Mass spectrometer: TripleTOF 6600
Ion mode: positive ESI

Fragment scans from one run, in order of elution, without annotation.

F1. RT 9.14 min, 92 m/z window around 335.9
281.0483 (999), 282.0489 (265), 283.0441 (165), 297.0796 (702), 298.0834 (193), 299.0572 (114), 299.0745 (147), 300.8824 (126), 301.1375 (494), 313.9021 (178)

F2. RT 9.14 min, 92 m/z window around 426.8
120.0780 (286), 136.0727 (260), 177.0998 (679), 205.0925 (307), 441.1821 (999), 441.5146 (645), 441.8483 (213), 446.5044 (292), 559.2239 (585), 559.7277 (402)

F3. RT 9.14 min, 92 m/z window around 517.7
371.7866 (238), 439.7993 (156), 441.7995 (999), 442.7981 (383), 443.7980 (321), 445.7911 (824), 446.7934 (293), 449.7868 (340), 459.8091 (196), 482.8220 (153)

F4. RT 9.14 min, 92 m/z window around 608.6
136.0733 (761), 188.0677 (531), 205.0942 (999), 316.1265 (801), 334.1366 (543), 368.1578 (479), 916.4361 (778), 938.4181 (688), 950.4565 (841), 1079.5035 (824)

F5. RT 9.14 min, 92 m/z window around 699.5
136.0726 (393), 177.1001 (167), 188.0687 (195), 205.0943 (262), 300.1151 (189), 316.1276 (282), 661.2740 (999), 661.7722 (625), 662.2722 (208), 664.2722 (173)

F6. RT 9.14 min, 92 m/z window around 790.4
300.1148 (539), 611.6511 (293), 679.6713 (332), 688.2916 (280), 692.2247 (374), 706.7008 (378), 709.1651 (323), 730.1730 (304), 780.3535 (999), 781.3409 (380)

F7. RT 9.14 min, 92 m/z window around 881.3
136.0748 (149), 300.1180 (199), 413.1975 (142), 484.2294 (401), 583.3024 (301), 712.3467 (262), 851.3912 (187), 916.4394 (999), 917.4352 (409), 918.4290 (160)

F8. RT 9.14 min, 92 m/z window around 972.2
300.1204 (462), 413.1986 (354), 484.2339 (509), 583.3063 (327), 837.3814 (276), 922.4572 (254), 932.4513 (220), 938.4186 (260), 950.4536 (999), 951.4608 (483)

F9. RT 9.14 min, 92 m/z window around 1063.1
300.1144 (426), 413.2000 (293), 484.2299 (472), 746.3495 (277), 791.5627 (286), 851.3872 (319), 941.5382 (371), 950.4570 (409), 1079.4954 (999), 1080.5118 (436)

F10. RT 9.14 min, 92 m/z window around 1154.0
201.1202 (999), 418.2308 (638), 631.2560 (712), 981.5058 (888), 986.4597 (831), 989.3865 (832), 1002.4431 (898), 1028.4165 (758), 1042.4945 (793), 1043.4777 (733)

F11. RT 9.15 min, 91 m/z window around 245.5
149.0195 (699), 182.9586 (798), 217.1033 (594), 223.0612 (999), 223.9871 (653), 230.8881 (487), 269.9549 (625), 271.9529 (517), 279.1546 (693), 281.0478 (550)

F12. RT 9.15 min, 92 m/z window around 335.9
281.0496 (999), 282.0479 (303), 283.0456 (159), 297.0796 (622), 298.0796 (232), 299.0733 (210), 301.1398 (410), 308.0861 (143), 313.9004 (171), 334.1363 (152)

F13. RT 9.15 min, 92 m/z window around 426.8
120.0790 (326), 136.0729 (278), 177.1003 (679), 205.0949 (335), 441.1856 (999), 441.5208 (675), 441.8522 (246), 446.5111 (335), 559.2252 (837), 559.7298 (465)

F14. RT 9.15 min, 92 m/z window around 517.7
371.7921 (250), 441.7993 (999), 442.7991 (324), 443.7985 (295), 445.7937 (906), 446.7944 (227), 449.7878 (358), 482.8263 (208), 486.8189 (155), 504.2418 (243)

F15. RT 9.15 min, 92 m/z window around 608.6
136.0738 (679), 188.0687 (510), 205.0953 (999), 316.1265 (744), 334.1368 (511), 916.4387 (774), 938.4186 (597), 950.4597 (751), 1079.5016 (820), 1080.5037 (436)

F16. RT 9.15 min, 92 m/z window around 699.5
136.0730 (315), 177.0992 (159), 205.0950 (246), 316.1253 (202), 661.2694 (999), 661.7703 (645), 662.2755 (290), 664.2777 (172), 664.7770 (155), 672.2598 (168)

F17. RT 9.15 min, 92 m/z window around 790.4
300.1147 (384), 668.7181 (163), 691.1898 (179), 707.1949 (178), 752.1367 (173), 752.3557 (330), 753.3498 (204), 762.3403 (203), 780.3502 (999), 781.3552 (410)

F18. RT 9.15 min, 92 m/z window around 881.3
300.1146 (268), 413.1988 (136), 484.2362 (350), 583.2987 (153), 712.3455 (153), 851.3840 (156), 916.4370 (999), 917.4368 (545), 918.4339 (170), 920.4493 (198)

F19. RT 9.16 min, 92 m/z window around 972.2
300.1163 (765), 385.2014 (216), 413.1983 (322), 484.2365 (494), 583.2949 (217), 851.3796 (219), 922.4551 (246), 938.4231 (317), 950.4548 (999), 951.4585 (655)

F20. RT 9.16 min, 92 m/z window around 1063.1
300.1165 (618), 413.2010 (432), 463.1782 (331), 484.2390 (854), 583.3018 (469), 1079.4987 (999), 1080.4913 (804), 1081.5087 (346), 1101.4735 (394), 1102.4771 (373)

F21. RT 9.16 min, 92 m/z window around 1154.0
120.0796 (842), 413.1927 (766), 561.2331 (741), 843.3843 (699), 908.4449 (750), 922.4490 (999), 923.5236 (780), 935.5091 (687), 954.9095 (694), 976.0098 (702)

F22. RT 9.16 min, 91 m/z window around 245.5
141.9548 (374), 149.0191 (604), 182.9593 (787), 205.0830 (336), 214.9153 (330), 217.1034 (400), 223.0623 (999), 223.9854 (558), 279.1560 (581), 281.0483 (335)

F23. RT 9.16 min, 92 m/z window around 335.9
281.0479 (999), 282.0475 (299), 283.0491 (224), 297.0786 (692), 298.0803 (190), 299.0665 (245), 301.1371 (401), 308.0885 (116), 313.8996 (138), 334.1366 (124)

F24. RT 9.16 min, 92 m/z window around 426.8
120.0783 (245), 136.0729 (220), 177.0999 (539), 205.0942 (264), 441.1839 (999), 441.5155 (592), 446.5055 (391), 446.8441 (227), 559.2245 (706), 559.7272 (378)

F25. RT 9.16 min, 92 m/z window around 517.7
371.7926 (280), 441.7949 (950), 442.7965 (393), 443.7968 (320), 445.7906 (999), 446.7919 (280), 449.7870 (342), 459.8080 (202), 482.8230 (215), 504.2449 (199)

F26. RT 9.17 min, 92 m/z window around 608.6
136.0732 (695), 188.0683 (508), 205.0946 (999), 316.1262 (738), 334.1368 (544), 916.4363 (784), 938.4192 (608), 950.4586 (812), 1079.5012 (848), 1080.5043 (479)

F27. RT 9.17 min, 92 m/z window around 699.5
136.0730 (329), 188.0671 (285), 205.0947 (404), 251.0993 (262), 279.0939 (251), 292.1258 (347), 661.2710 (999), 661.7721 (659), 662.2740 (249), 664.2769 (222)

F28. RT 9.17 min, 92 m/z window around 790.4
300.1164 (294), 617.2961 (289), 692.7150 (189), 695.1991 (193), 698.7021 (270), 752.3572 (324), 762.3364 (242), 763.3423 (206), 780.3529 (999), 781.3564 (366)

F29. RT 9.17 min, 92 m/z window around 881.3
300.1170 (325), 385.2021 (142), 413.1981 (234), 484.2315 (492), 583.2988 (248), 712.3472 (300), 851.3942 (134), 916.4346 (999), 917.4407 (385), 920.4299 (140)

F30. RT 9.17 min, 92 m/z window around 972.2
300.1181 (407), 413.2002 (445), 484.2328 (611), 583.3080 (358), 787.3940 (385), 932.4534 (342), 938.4181 (323), 950.4559 (999), 951.4652 (582), 952.4716 (266)

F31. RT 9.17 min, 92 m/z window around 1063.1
300.1122 (291), 484.2368 (339), 583.3064 (265), 712.3455 (244), 851.4016 (291), 916.4361 (253), 1048.4973 (293), 1061.4934 (275), 1079.4932 (999), 1080.4951 (569)

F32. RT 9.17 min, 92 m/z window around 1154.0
300.1156 (871), 752.3472 (844), 887.4570 (825), 921.4913 (934), 926.4749 (999), 952.9510 (760), 972.4097 (832), 996.4005 (971), 1030.4762 (856), 1042.6088 (729)

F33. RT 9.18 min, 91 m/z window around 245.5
141.9557 (449), 149.0208 (638), 182.9604 (971), 205.0825 (522), 217.1058 (537), 223.0604 (999), 223.9869 (836), 246.8602 (473), 279.1566 (779), 281.0489 (454)

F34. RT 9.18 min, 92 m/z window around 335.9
281.0486 (999), 282.0487 (238), 283.0505 (142), 297.0792 (677), 298.0775 (158), 299.0682 (222), 300.8799 (115), 301.1383 (402), 313.9019 (148), 371.0976 (126)

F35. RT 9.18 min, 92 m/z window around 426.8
120.0782 (325), 177.0997 (657), 205.0932 (345), 441.1838 (999), 441.5190 (640), 446.5039 (356), 459.8574 (510), 460.1916 (402), 559.2260 (817), 559.7307 (459)

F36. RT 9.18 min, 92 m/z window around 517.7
130.0620 (299), 371.7937 (304), 441.8013 (999), 442.7968 (456), 443.7973 (376), 445.7950 (999), 446.7913 (342), 449.7876 (386), 459.8087 (237), 482.8280 (209)

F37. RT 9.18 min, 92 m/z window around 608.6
136.0735 (684), 188.0684 (503), 205.0949 (999), 316.1265 (738), 334.1371 (556), 916.4370 (835), 938.4199 (589), 950.4597 (806), 1079.5024 (890), 1080.5038 (479)

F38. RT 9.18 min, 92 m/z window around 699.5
188.0680 (441), 205.0942 (615), 251.1000 (675), 279.0951 (674), 292.1265 (999), 661.2697 (527), 688.3617 (347), 689.2849 (483), 914.4562 (457), 936.4390 (454)

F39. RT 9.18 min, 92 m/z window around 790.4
300.1129 (363), 700.1987 (259), 701.6996 (283), 705.2007 (260), 709.2040 (310), 723.1637 (259), 725.6917 (274), 752.3504 (277), 780.3557 (999), 781.3510 (440)

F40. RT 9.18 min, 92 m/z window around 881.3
413.2000 (170), 423.2210 (220), 484.2370 (430), 583.3027 (254), 712.3492 (207), 914.4580 (516), 915.4559 (213), 916.4406 (999), 917.4365 (559), 918.4398 (161)

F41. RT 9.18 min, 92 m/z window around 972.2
300.1154 (573), 413.1978 (383), 484.2335 (313), 583.3011 (243), 851.3855 (325), 922.4672 (451), 932.4319 (319), 938.4238 (288), 950.4550 (999), 951.4610 (654)

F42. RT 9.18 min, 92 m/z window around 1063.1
227.0998 (531), 280.1638 (442), 423.2212 (815), 512.2691 (690), 605.3186 (443), 738.3612 (434), 1048.4941 (999), 1049.4967 (838), 1079.4963 (712), 1080.5031 (445)

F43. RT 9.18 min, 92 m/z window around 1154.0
484.2558 (999), 524.2664 (672), 849.4103 (611), 903.4859 (546), 908.1734 (547), 939.0453 (514), 965.5286 (521), 970.9977 (566), 1022.2101 (871), 1190.5497 (675)

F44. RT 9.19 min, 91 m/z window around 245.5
149.0205 (588), 182.9594 (701), 205.0833 (552), 217.1037 (407), 223.0607 (999), 223.9846 (782), 246.8581 (979), 279.1567 (659), 281.0483 (472), 287.8864 (430)

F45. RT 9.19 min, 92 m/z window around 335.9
272.8746 (152), 281.0483 (999), 282.0485 (235), 283.0449 (147), 297.0790 (764), 298.0795 (202), 299.0657 (263), 300.8755 (147), 301.1387 (402), 313.9050 (162)

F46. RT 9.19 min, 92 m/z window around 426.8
177.0984 (277), 251.0997 (456), 441.1820 (399), 455.1976 (274), 459.8582 (999), 460.1932 (657), 465.1811 (532), 465.5173 (331), 550.2403 (361), 559.2285 (338)

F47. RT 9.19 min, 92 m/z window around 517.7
130.0626 (433), 371.7907 (304), 441.7962 (999), 442.7972 (420), 443.7963 (284), 445.7931 (787), 446.7947 (220), 449.7874 (356), 459.8091 (192), 482.8252 (191)

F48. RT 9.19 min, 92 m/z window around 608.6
136.0731 (694), 188.0682 (514), 205.0942 (999), 316.1256 (711), 334.1366 (497), 780.3557 (429), 916.4362 (744), 938.4144 (591), 950.4598 (741), 1079.4998 (813)

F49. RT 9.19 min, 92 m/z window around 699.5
188.0677 (415), 205.0944 (533), 251.0996 (700), 279.0949 (670), 292.1263 (999), 426.1613 (323), 688.3610 (366), 689.2851 (539), 914.4552 (438), 936.4370 (462)

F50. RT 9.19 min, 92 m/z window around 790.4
690.7097 (695), 693.2188 (756), 696.2304 (685), 698.1995 (719), 698.6999 (808), 701.2092 (808), 712.7108 (781), 714.6928 (774), 780.3440 (999), 781.3453 (682)

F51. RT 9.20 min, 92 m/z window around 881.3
227.0988 (243), 423.2194 (524), 623.3347 (217), 688.3570 (218), 848.3928 (205), 851.3909 (201), 914.4539 (999), 915.4630 (568), 916.4325 (597), 917.4334 (232)

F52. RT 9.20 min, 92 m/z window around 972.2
300.1162 (290), 413.2010 (322), 484.2399 (430), 686.2562 (343), 787.3906 (529), 932.4514 (515), 936.4345 (477), 949.4366 (442), 950.4548 (999), 951.4642 (612)

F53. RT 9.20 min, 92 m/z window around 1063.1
227.1009 (382), 423.2234 (610), 506.2610 (282), 512.2722 (444), 738.3633 (447), 822.4023 (277), 1020.4968 (439), 1030.4830 (369), 1048.4944 (999), 1049.4950 (654)

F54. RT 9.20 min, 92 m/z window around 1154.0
201.1193 (959), 227.1033 (997), 423.2181 (999), 605.3252 (919), 746.3606 (567), 844.4326 (563), 921.5714 (546), 991.5175 (610), 1018.4731 (619), 1117.5137 (532)

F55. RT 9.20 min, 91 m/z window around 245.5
141.9570 (478), 149.0196 (579), 182.9596 (845), 205.0861 (488), 223.0611 (829), 223.9858 (621), 246.8601 (999), 279.1556 (523), 281.0511 (511), 292.1263 (994)

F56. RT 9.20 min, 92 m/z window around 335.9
281.0478 (999), 282.0482 (223), 283.0469 (157), 292.1264 (186), 297.0795 (723), 298.0822 (189), 299.0708 (254), 301.1373 (420), 308.0895 (105), 313.9014 (155)

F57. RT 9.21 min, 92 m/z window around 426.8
251.0998 (411), 454.5332 (255), 455.1985 (308), 459.8605 (999), 460.1917 (765), 460.5289 (280), 465.1838 (464), 465.5201 (328), 465.8524 (217), 550.2382 (410)

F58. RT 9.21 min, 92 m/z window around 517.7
130.0622 (659), 251.0997 (203), 371.7921 (224), 441.7983 (999), 442.8013 (303), 443.7986 (282), 445.7925 (693), 446.7949 (255), 449.7886 (372), 482.8250 (257)

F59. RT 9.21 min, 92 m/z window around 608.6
136.0734 (748), 188.0673 (544), 205.0947 (999), 316.1259 (730), 334.1386 (566), 368.1596 (512), 916.4395 (708), 938.4207 (579), 950.4592 (831), 1079.4965 (747)

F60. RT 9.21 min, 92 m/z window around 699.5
188.0685 (384), 205.0946 (507), 251.1008 (697), 279.0950 (708), 292.1266 (999), 688.3619 (392), 689.2920 (588), 689.7879 (330), 914.4575 (466), 936.4383 (521)

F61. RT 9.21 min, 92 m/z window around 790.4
130.0618 (525), 693.2192 (999), 696.2355 (539), 697.2079 (514), 698.2097 (673), 705.1801 (641), 706.1929 (551), 709.1996 (532), 712.2076 (517), 780.3504 (558)

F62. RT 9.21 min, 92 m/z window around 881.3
227.1000 (238), 324.1518 (185), 423.2187 (380), 623.3347 (150), 688.3604 (127), 848.3750 (239), 914.4589 (999), 915.4612 (425), 916.4598 (162), 918.4453 (210)

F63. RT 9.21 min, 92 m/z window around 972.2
263.1376 (509), 413.1952 (512), 524.2643 (518), 583.3005 (539), 682.2222 (439), 723.3426 (496), 936.4377 (756), 949.4279 (724), 950.4599 (999), 951.4402 (598)

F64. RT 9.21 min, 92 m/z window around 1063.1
227.0994 (326), 423.2203 (496), 512.2676 (496), 738.3568 (302), 822.4026 (228), 1020.4940 (209), 1030.4847 (284), 1048.4917 (999), 1049.4872 (477), 1050.4924 (194)

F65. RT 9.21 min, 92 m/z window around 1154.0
423.2190 (999), 484.2730 (634), 605.3315 (443), 825.4207 (727), 931.4203 (432), 1117.4772 (473), 1117.5442 (545), 1118.5248 (445), 1135.5182 (870), 1136.5244 (984)

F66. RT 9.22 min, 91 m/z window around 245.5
141.9560 (408), 149.0206 (602), 182.9593 (760), 223.0625 (999), 223.9838 (647), 230.8859 (505), 246.8596 (854), 279.1554 (668), 281.0483 (464), 292.1264 (536)

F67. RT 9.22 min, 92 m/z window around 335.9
281.0477 (999), 282.0490 (306), 283.0462 (166), 292.1243 (153), 297.0800 (728), 298.0808 (211), 299.0669 (285), 301.1392 (397), 308.0873 (130), 313.9015 (172)

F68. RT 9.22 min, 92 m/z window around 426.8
251.1004 (447), 454.5325 (206), 455.2022 (262), 459.8594 (999), 460.1953 (652), 460.5276 (271), 465.1857 (467), 465.5157 (351), 550.2401 (401), 550.7415 (224)

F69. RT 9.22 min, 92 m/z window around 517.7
130.0627 (569), 292.1254 (235), 371.7907 (343), 441.7993 (999), 442.8008 (440), 443.7976 (275), 445.7934 (815), 446.7945 (257), 449.7890 (331), 482.8250 (217)

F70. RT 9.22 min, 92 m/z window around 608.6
136.0726 (805), 188.0671 (535), 205.0947 (999), 316.1273 (728), 334.1356 (525), 368.1593 (438), 916.4374 (610), 938.4191 (430), 950.4512 (805), 1079.5033 (702)

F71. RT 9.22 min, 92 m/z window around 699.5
188.0683 (362), 205.0951 (494), 251.1008 (681), 279.0952 (723), 292.1269 (999), 426.1637 (359), 688.3626 (356), 689.2903 (481), 914.4590 (475), 936.4395 (488)

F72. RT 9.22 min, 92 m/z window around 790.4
690.2170 (999), 691.7045 (591), 697.2128 (593), 698.2098 (831), 703.7051 (769), 706.1907 (692), 707.2042 (558), 713.7020 (639), 715.1977 (617), 717.1575 (630)

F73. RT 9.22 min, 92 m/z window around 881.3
227.0977 (225), 324.1575 (211), 423.2227 (558), 623.3389 (215), 688.3621 (224), 848.3740 (211), 914.4594 (999), 915.4662 (429), 916.4655 (248), 918.4549 (270)

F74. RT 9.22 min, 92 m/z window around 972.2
263.1373 (999), 700.2692 (379), 732.5660 (500), 785.1350 (465), 804.1230 (392), 825.6178 (384), 830.0621 (412), 842.1412 (402), 853.6329 (404), 936.4619 (479)

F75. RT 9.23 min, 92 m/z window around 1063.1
227.1020 (470), 280.1608 (266), 298.1740 (290), 423.2251 (498), 512.2720 (555), 738.3633 (368), 1020.5035 (313), 1030.4823 (399), 1048.4924 (999), 1049.5007 (592)

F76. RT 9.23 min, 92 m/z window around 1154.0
227.1013 (429), 423.2225 (536), 484.2719 (612), 623.3474 (427), 695.3116 (362), 710.3658 (356), 756.3787 (419), 860.6288 (370), 891.4231 (399), 1135.5315 (999)

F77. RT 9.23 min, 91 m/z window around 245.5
141.9558 (455), 149.0206 (562), 182.9589 (853), 217.1037 (461), 223.0611 (986), 223.9841 (792), 246.8597 (999), 271.9526 (490), 279.1572 (642), 281.0490 (426)

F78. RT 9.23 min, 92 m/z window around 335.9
246.8589 (162), 281.0470 (999), 282.0489 (300), 283.0502 (163), 292.1269 (196), 297.0779 (574), 298.0828 (160), 299.0648 (284), 301.1356 (418), 313.9005 (205)

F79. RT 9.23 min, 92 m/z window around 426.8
251.0996 (455), 454.5317 (216), 455.1951 (234), 459.8586 (999), 460.1936 (662), 460.5283 (275), 465.1844 (449), 465.5201 (316), 550.2374 (340), 550.7391 (222)

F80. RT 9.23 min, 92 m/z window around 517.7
130.0637 (248), 371.7913 (216), 441.7975 (999), 442.7990 (392), 443.7975 (291), 445.7917 (806), 446.7936 (266), 449.7880 (441), 459.8091 (158), 482.8225 (203)

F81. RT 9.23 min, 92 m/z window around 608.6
136.0739 (813), 205.0927 (999), 263.1387 (604), 316.1238 (554), 652.2641 (485), 916.4331 (675), 920.4343 (573), 950.4595 (560), 951.4646 (483), 1079.5021 (757)

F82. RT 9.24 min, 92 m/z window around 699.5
188.0683 (406), 205.0947 (515), 251.1001 (760), 279.0952 (799), 292.1268 (999), 426.1628 (349), 688.3640 (347), 689.2869 (443), 914.4561 (480), 936.4395 (484)

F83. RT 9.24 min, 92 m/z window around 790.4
300.1543 (855), 385.2359 (489), 391.1741 (675), 413.2341 (455), 486.2225 (226), 571.3210 (314), 599.3159 (858), 600.3163 (292), 803.4108 (999), 804.4068 (310)

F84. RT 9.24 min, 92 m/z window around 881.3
227.1001 (325), 423.2252 (526), 623.3386 (250), 688.3607 (267), 780.6271 (271), 849.3813 (255), 914.4542 (999), 915.4620 (466), 916.4480 (240), 918.4620 (294)

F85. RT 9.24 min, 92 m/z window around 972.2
136.0763 (151), 263.1356 (999), 264.1402 (159), 485.2483 (172), 777.5849 (183), 866.6135 (161), 876.5734 (178), 936.4250 (156), 999.4550 (230), 1088.4355 (192)

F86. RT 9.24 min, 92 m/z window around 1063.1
227.1020 (438), 298.1755 (420), 423.2230 (831), 506.2560 (400), 512.2715 (600), 605.3258 (378), 1020.5021 (387), 1030.4935 (472), 1048.4977 (999), 1049.5005 (465)

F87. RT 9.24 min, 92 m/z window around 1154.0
201.1220 (568), 227.0981 (558), 769.4158 (641), 860.4304 (679), 931.4730 (612), 981.4475 (652), 1025.5209 (593), 1049.4703 (999), 1117.5156 (619), 1141.6586 (599)

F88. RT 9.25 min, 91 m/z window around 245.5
149.0215 (490), 182.9585 (798), 217.1039 (439), 223.0610 (862), 223.9854 (612), 246.8585 (999), 269.9562 (952), 271.9535 (824), 279.1565 (635), 281.0488 (461)

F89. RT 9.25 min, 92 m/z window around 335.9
258.8582 (97), 281.0485 (999), 282.0495 (218), 283.0463 (155), 297.0798 (708), 298.0784 (182), 299.0717 (239), 301.1409 (463), 308.0868 (131), 313.9014 (169)

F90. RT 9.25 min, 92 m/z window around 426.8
130.0618 (374), 159.0884 (390), 188.0675 (472), 205.0950 (510), 251.1004 (660), 300.1523 (501), 459.8576 (999), 460.1906 (802), 465.1881 (380), 550.2407 (448)

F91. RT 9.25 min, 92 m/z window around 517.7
130.0618 (199), 371.7902 (295), 441.7990 (999), 442.7982 (333), 443.7969 (309), 445.7934 (941), 446.7926 (297), 449.7888 (406), 459.8104 (186), 482.8206 (180)

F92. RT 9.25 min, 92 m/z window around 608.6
136.0731 (999), 205.0918 (744), 263.1363 (878), 316.1246 (586), 368.1558 (536), 916.4258 (518), 920.4297 (519), 938.4243 (618), 950.4520 (773), 951.4662 (556)

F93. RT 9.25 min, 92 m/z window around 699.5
120.0784 (437), 188.0675 (485), 205.0940 (587), 251.1000 (891), 279.0941 (999), 292.1262 (999), 426.1619 (418), 688.3608 (403), 914.4525 (401), 936.4371 (512)

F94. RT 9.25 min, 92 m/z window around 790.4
300.1547 (957), 385.2396 (439), 391.1722 (893), 413.2373 (484), 571.3173 (360), 599.3143 (954), 600.3184 (257), 803.4031 (999), 804.4083 (467), 825.3831 (290)

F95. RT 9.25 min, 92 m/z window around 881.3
227.0989 (426), 300.1517 (999), 385.2430 (510), 423.2235 (740), 688.3649 (478), 737.1550 (485), 768.6990 (394), 849.3848 (379), 851.3792 (709), 914.4632 (818)

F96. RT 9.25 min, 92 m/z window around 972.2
263.1357 (999), 263.1515 (206), 467.2246 (162), 475.2433 (175), 753.5591 (312), 808.0833 (191), 834.3911 (179), 922.3934 (204), 982.3997 (162), 1012.4904 (222)

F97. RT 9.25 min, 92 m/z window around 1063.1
227.0993 (555), 822.4027 (696), 848.3654 (999), 857.4222 (539), 863.4277 (590), 873.4320 (544), 888.4777 (748), 939.3965 (667), 1048.4806 (785), 1153.5352 (739)

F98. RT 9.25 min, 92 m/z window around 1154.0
120.0770 (697), 823.4600 (999), 909.5045 (910), 917.5183 (914), 931.4150 (708), 947.5290 (786), 954.3998 (717), 968.3220 (722), 1030.5955 (745), 1175.5781 (796)

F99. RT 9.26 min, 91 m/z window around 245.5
149.0206 (415), 182.9610 (567), 217.1027 (353), 223.0612 (716), 223.9859 (498), 246.8598 (660), 269.9547 (999), 271.9523 (881), 279.1556 (482), 281.0480 (351)

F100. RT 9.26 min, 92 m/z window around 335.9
272.8764 (129), 281.0478 (999), 282.0513 (230), 283.0474 (165), 297.0807 (713), 298.0812 (181), 299.0741 (122), 301.1390 (453), 313.9017 (160), 355.0669 (110)

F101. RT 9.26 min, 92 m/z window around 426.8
130.0624 (320), 159.0889 (426), 188.0677 (651), 205.0934 (661), 300.1537 (999), 385.2417 (396), 402.2059 (959), 404.2023 (575), 413.2363 (483), 599.3141 (514)

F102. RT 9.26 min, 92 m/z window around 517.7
371.7911 (272), 439.7999 (158), 441.7985 (999), 442.7991 (405), 443.7984 (264), 445.7925 (837), 446.7931 (261), 447.7951 (160), 449.7837 (363), 459.8123 (190)

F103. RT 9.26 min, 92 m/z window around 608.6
136.0726 (684), 205.0934 (713), 263.1357 (999), 300.1520 (485), 599.3137 (649), 600.3171 (425), 780.3644 (405), 916.4299 (551), 938.4138 (575), 1079.4929 (445)

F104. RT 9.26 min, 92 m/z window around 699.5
120.0788 (463), 188.0677 (414), 205.0936 (537), 227.1004 (336), 251.0978 (960), 279.0949 (999), 292.1261 (948), 426.1606 (349), 914.4559 (414), 936.4365 (474)

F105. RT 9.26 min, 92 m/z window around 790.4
300.1543 (999), 385.2401 (561), 391.1721 (753), 413.2357 (572), 486.2316 (246), 571.3204 (380), 599.3141 (957), 600.3184 (309), 803.4019 (833), 804.4042 (406)

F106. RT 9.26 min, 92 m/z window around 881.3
300.1514 (999), 301.1577 (266), 385.2413 (569), 439.1594 (475), 660.6600 (280), 803.3898 (323), 841.3577 (299), 851.3790 (331), 857.3101 (252), 878.4396 (269)

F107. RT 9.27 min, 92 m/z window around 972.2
263.1345 (999), 734.5430 (247), 804.5502 (269), 813.5724 (280), 839.6309 (285), 891.2614 (251), 894.2565 (252), 903.4373 (274), 923.4349 (256), 998.4171 (266)

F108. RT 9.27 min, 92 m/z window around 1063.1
738.3594 (525), 861.3984 (567), 874.4742 (595), 896.4686 (530), 901.4341 (556), 958.5286 (648), 976.3878 (603), 1048.5125 (860), 1067.3818 (999), 1192.5553 (556)

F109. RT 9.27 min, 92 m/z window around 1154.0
120.0769 (693), 201.1207 (679), 864.3486 (687), 917.3848 (885), 932.4047 (999), 991.5773 (736), 1012.5448 (818), 1053.6309 (759), 1059.4191 (684), 1117.5145 (703)

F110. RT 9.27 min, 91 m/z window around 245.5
149.0208 (401), 182.9592 (596), 223.0614 (667), 223.9859 (496), 230.8862 (333), 246.8581 (652), 269.9560 (999), 271.9533 (859), 279.1572 (397), 281.1224 (635)

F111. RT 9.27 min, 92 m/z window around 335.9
281.0482 (999), 282.0480 (312), 283.0456 (185), 297.0800 (782), 298.0799 (231), 299.0736 (184), 300.8809 (178), 301.1396 (529), 313.9042 (187), 355.0671 (165)

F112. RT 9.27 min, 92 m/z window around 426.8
159.0885 (420), 188.0689 (632), 205.0943 (674), 300.1559 (999), 385.2417 (524), 402.2069 (915), 402.7093 (353), 404.2033 (636), 413.2375 (495), 599.3138 (542)

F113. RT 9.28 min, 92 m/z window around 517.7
371.7913 (283), 441.7980 (999), 442.8022 (397), 443.7973 (306), 445.7942 (977), 446.7926 (252), 447.7910 (192), 449.7848 (426), 459.8084 (206), 482.8249 (170)

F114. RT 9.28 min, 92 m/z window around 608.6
136.0729 (642), 263.1409 (534), 300.1513 (615), 368.1580 (517), 413.2346 (518), 486.2359 (616), 571.3252 (591), 599.3101 (999), 920.4407 (449), 1079.4919 (461)

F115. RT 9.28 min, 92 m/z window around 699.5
120.0788 (458), 188.0670 (392), 205.0950 (491), 251.1015 (821), 279.0962 (999), 292.1260 (807), 423.2211 (373), 426.1572 (280), 688.3668 (288), 914.4534 (339)

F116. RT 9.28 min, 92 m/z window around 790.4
300.1560 (999), 385.2414 (542), 391.1732 (826), 413.2368 (538), 486.2320 (297), 571.3197 (401), 599.3136 (883), 600.3210 (271), 803.4062 (905), 804.4097 (353)

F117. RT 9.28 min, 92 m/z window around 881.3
300.1541 (999), 385.2366 (354), 413.2335 (459), 439.1617 (389), 833.3690 (342), 841.3517 (322), 848.3627 (331), 851.3800 (484), 873.3543 (457), 878.4273 (343)

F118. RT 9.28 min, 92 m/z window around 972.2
136.0738 (625), 263.1367 (999), 741.4599 (660), 773.6569 (675), 786.4056 (737), 797.4722 (628), 911.2577 (733), 949.4268 (872), 1056.5216 (690), 1187.4935 (627)
